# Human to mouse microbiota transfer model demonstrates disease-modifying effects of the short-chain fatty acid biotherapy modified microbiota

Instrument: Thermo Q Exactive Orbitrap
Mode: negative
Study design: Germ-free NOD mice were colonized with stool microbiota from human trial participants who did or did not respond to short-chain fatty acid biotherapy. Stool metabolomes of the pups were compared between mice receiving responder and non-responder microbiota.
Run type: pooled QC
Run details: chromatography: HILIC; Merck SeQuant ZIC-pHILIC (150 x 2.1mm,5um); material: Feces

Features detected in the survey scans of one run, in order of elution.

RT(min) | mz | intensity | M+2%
27.28 | 189.0778 | 8.0e4 | -
27.28 | 168.0775 | 6.5e4 | -
27.28 | 202.0725 | 4.8e4 | -
27.29 | 120.9721 | 1.2e5 | -
27.29 | 138.9873 | 1.0e5 | -
27.31 | 96.9598 | 2.0e5 | -
27.31 | 194.8554 | 1.0e5 | -
27.31 | 147.0672 | 8.5e4 | -
27.31 | 169.0868 | 5.3e4 | -
27.32 | 94.9926 | 3.9e5 | -
27.32 | 87.0449 | 1.2e5 | -
27.32 | 91.0399 | 1.1e5 | -
27.32 | 104.9998 | 7.0e4 | -
27.32 | 192.1028 | 6.8e4 | -
27.34 | 171.8312 | 1.6e5 | -
27.34 | 283.2519 | 9.4e4 | -
27.34 | 227.1924 | 7.9e4 | -
27.34 | 295.2274 | 7.0e4 | -
27.35 | 134.8651 | 1.5e5 | -
27.35 | 534.2547 | 1.4e5 | -
27.35 | 220.9360 | 8.8e4 | -
27.35 | 211.7859 | 7.5e4 | -
27.35 | 196.8531 | 7.1e4 | -
27.37 | 141.0918 | 7.9e4 | -
27.37 | 242.2203 | 6.5e4 | -
27.38 | 101.0605 | 1.4e5 | -
27.38 | 88.0402 | 7.7e4 | -
27.40 | 169.8337 | 3.4e5 | -
27.40 | 96.9597 | 2.7e5 | -
27.40 | 138.0194 | 2.4e5 | -
27.40 | 129.0918 | 1.8e5 | -
27.40 | 236.1740 | 1.6e5 | -
27.40 | 132.8676 | 1.5e5 | -
27.40 | 152.0714 | 9.5e4 | -
27.41 | 250.0363 | 2.1e5 | -
27.41 | 107.0360 | 2.1e5 | -
27.41 | 126.9048 | 1.9e5 | -
27.41 | 194.0819 | 1.3e5 | -
27.41 | 488.8758 | 1.2e5 | -
27.41 | 674.4817 | 1.2e5 | -
27.43 | 91.0219 | 2.6e5 | -
27.43 | 716.5222 | 1.8e5 | -
27.43 | 209.1543 | 1.6e5 | -
27.43 | 223.1336 | 1.4e5 | -
27.43 | 153.0374 | 1.2e5 | -
27.43 | 271.1663 | 1.1e5 | -
27.43 | 157.0510 | 1.1e5 | -
27.44 | 512.3440 | 3.1e5 | -
27.44 | 490.8734 | 2.8e5 | -
27.44 | 154.0871 | 2.7e5 | -
27.44 | 274.1810 | 2.4e5 | -
27.44 | 145.1231 | 2.0e5 | -
27.44 | 204.6676 | 1.9e5 | -
27.44 | 702.5130 | 1.5e5 | -
27.44 | 532.2568 | 1.5e5 | -
27.44 | 632.1711 | 1.4e5 | -
27.44 | 744.5523 | 1.4e5 | -
27.44 | 170.1184 | 1.2e5 | -
27.44 | 266.1510 | 1.2e5 | -
27.44 | 204.9129 | 1.1e5 | -
27.44 | 127.0761 | 1.1e5 | -
27.44 | 391.2956 | 1.1e5 | -
27.44 | 236.1638 | 1.1e5 | -
27.44 | 339.1993 | 1.1e5 | -
27.46 | 157.1230 | 3.9e5 | -
27.46 | 246.1494 | 3.4e5 | -
27.46 | 103.0398 | 3.2e5 | -
27.46 | 115.0762 | 3.1e5 | -
27.46 | 133.0656 | 3.0e5 | -
27.46 | 160.0765 | 2.8e5 | -
27.46 | 206.0464 | 2.4e5 | -
27.46 | 492.8703 | 2.4e5 | -
27.46 | 226.1812 | 2.2e5 | -
27.46 | 873.6664 | 2.2e5 | -
27.46 | 239.0671 | 2.0e5 | -
27.46 | 311.1681 | 1.9e5 | -
27.46 | 286.1770 | 1.9e5 | -
27.46 | 715.4697 | 1.7e5 | -
27.46 | 355.1868 | 1.6e5 | -
27.46 | 207.1389 | 1.6e5 | -
27.46 | 206.1544 | 1.4e5 | -
27.46 | 876.6848 | 1.3e5 | -
27.46 | 306.0763 | 1.3e5 | -
27.46 | 227.1892 | 1.2e5 | -
27.46 | 92.0651 | 1.2e5 | -
27.46 | 92.0251 | 6.5e4 | -
27.46 | 182.0093 | 6.4e4 | -
27.48 | 261.1369 | 4.1e5 | -
27.48 | 788.5431 | 3.4e5 | -
27.48 | 172.9871 | 2.8e5 | -
27.48 | 145.0514 | 2.3e5 | -
27.48 | 157.0867 | 2.3e5 | -
27.48 | 213.0313 | 2.2e5 | -
27.48 | 673.4790 | 2.1e5 | -
27.48 | 198.0592 | 2.0e5 | -
27.48 | 167.8364 | 1.9e5 | -
27.48 | 700.4819 | 1.7e5 | -
27.48 | 494.8672 | 1.2e5 | -
27.48 | 397.2255 | 8.7e4 | -
27.48 | 592.2607 | 7.9e4 | -
27.49 | 254.0080 | 3.3e5 | -
27.49 | 269.2482 | 2.6e5 | -
27.49 | 207.1498 | 2.3e5 | -
27.49 | 309.1734 | 2.3e5 | -
27.49 | 271.2276 | 2.0e5 | -
27.49 | 714.4741 | 1.9e5 | -
27.49 | 820.5682 | 1.8e5 | -
27.49 | 150.0017 | 1.7e5 | -
27.49 | 265.1191 | 1.1e5 | -
27.49 | 160.0401 | 1.1e5 | -
27.49 | 198.1860 | 1.1e5 | -
27.49 | 213.1604 | 1.0e5 | -
27.51 | 701.5101 | 2.6e5 | -
27.51 | 230.9857 | 2.0e5 | -
27.51 | 474.3135 | 1.8e5 | -
27.51 | 346.9818 | 1.5e5 | -
27.51 | 253.2170 | 1.4e5 | -
27.51 | 143.0711 | 1.3e5 | -
27.51 | 738.5102 | 1.2e5 | -
27.52 | 94.9927 | 3.2e5 | -
27.52 | 159.0843 | 3.1e5 | -
27.52 | 220.1342 | 2.1e5 | -
27.52 | 875.6810 | 1.8e5 | -
27.52 | 213.0554 | 1.6e5 | -
27.52 | 212.0748 | 1.3e5 | -
27.52 | 848.5969 | 1.2e5 | -
27.52 | 277.1438 | 1.1e5 | -
27.52 | 287.1609 | 1.0e5 | -
27.52 | 810.5258 | 9.7e4 | -
27.52 | 153.1030 | 8.6e4 | -
27.52 | 647.4638 | 7.5e4 | -
27.54 | 297.2430 | 2.5e5 | -
27.54 | 299.2588 | 2.1e5 | -
27.54 | 227.1661 | 2.0e5 | -
27.54 | 371.2179 | 1.9e5 | -
27.54 | 353.2002 | 1.5e5 | -
27.54 | 169.0865 | 7.0e4 | -
27.55 | 789.5452 | 1.6e5 | -
27.55 | 965.6607 | 1.4e5 | -
27.55 | 680.5039 | 1.2e5 | -
27.55 | 845.4590 | 9.9e4 | -
27.55 | 118.0088 | 9.0e4 | -
27.57 | 213.1857 | 1.5e5 | -
27.57 | 126.0558 | 1.3e5 | -
27.58 | 232.0435 | 1.0e5 | -
27.58 | 164.0351 | 7.5e4 | -
27.58 | 166.0438 | 6.3e4 | -
27.60 | 325.1839 | 1.4e5 | -
27.60 | 597.3114 | 8.8e4 | -
27.61 | 263.1298 | 1.7e5 | -
27.61 | 229.2073 | 1.4e5 | -
27.61 | 204.6676 | 8.0e4 | -
27.61 | 102.0559 | 7.3e4 | -
27.63 | 717.4792 | 1.4e5 | -
27.63 | 120.0565 | 9.5e4 | -
27.63 | 159.1022 | 5.8e4 | -
27.63 | 251.1647 | 5.2e4 | -
27.64 | 185.1053 | 1.6e5 | -
27.64 | 178.0871 | 8.9e4 | -
27.66 | 109.0404 | 3.3e5 | -
27.66 | 132.0564 | 1.8e5 | -
27.66 | 239.1398 | 1.2e5 | -
27.66 | 163.0619 | 1.1e5 | -
27.66 | 223.1811 | 1.0e5 | -
27.66 | 111.0561 | 1.0e5 | -
27.66 | 148.0513 | 9.0e4 | -
27.66 | 134.0359 | 8.9e4 | -
27.66 | 141.0190 | 7.9e4 | -
27.66 | 113.0354 | 7.3e4 | -
27.67 | 255.2603 | 1.4e5 | -
27.67 | 454.3372 | 9.1e4 | -
27.67 | 140.0714 | 7.5e4 | -
27.67 | 222.0766 | 5.6e4 | -
27.69 | 107.0360 | 1.8e5 | -
27.69 | 451.3936 | 1.0e5 | -
27.69 | 557.2911 | 8.6e4 | -
27.69 | 159.0664 | 8.5e4 | -
27.69 | 129.0191 | 4.6e4 | -
27.71 | 225.1836 | 8.9e4 | -
27.71 | 172.9577 | 8.8e4 | -
27.71 | 117.0554 | 6.3e4 | -
27.71 | 122.0359 | 6.0e4 | -
27.72 | 124.0514 | 7.9e4 | -
27.72 | 156.0665 | 6.9e4 | -
27.74 | 184.0613 | 9.0e4 | -
27.75 | 532.2575 | 1.0e5 | -
27.75 | 876.6848 | 9.1e4 | -
27.75 | 200.9418 | 6.8e4 | -
27.75 | 236.1739 | 5.9e4 | -
27.78 | 94.9772 | 7.4e4 | -
27.78 | 141.0919 | 6.5e4 | -
27.81 | 164.8995 | 8.0e4 | -
27.83 | 248.9728 | 2.6e5 | -
27.83 | 118.9418 | 8.2e4 | -
27.84 | 87.0085 | 7.5e4 | -
27.84 | 158.9343 | 6.5e4 | -
27.84 | 119.0347 | 5.6e4 | -
27.84 | 166.9834 | 5.3e4 | -
27.84 | 100.0401 | 4.4e4 | -
27.86 | 158.9116 | 5.7e4 | -
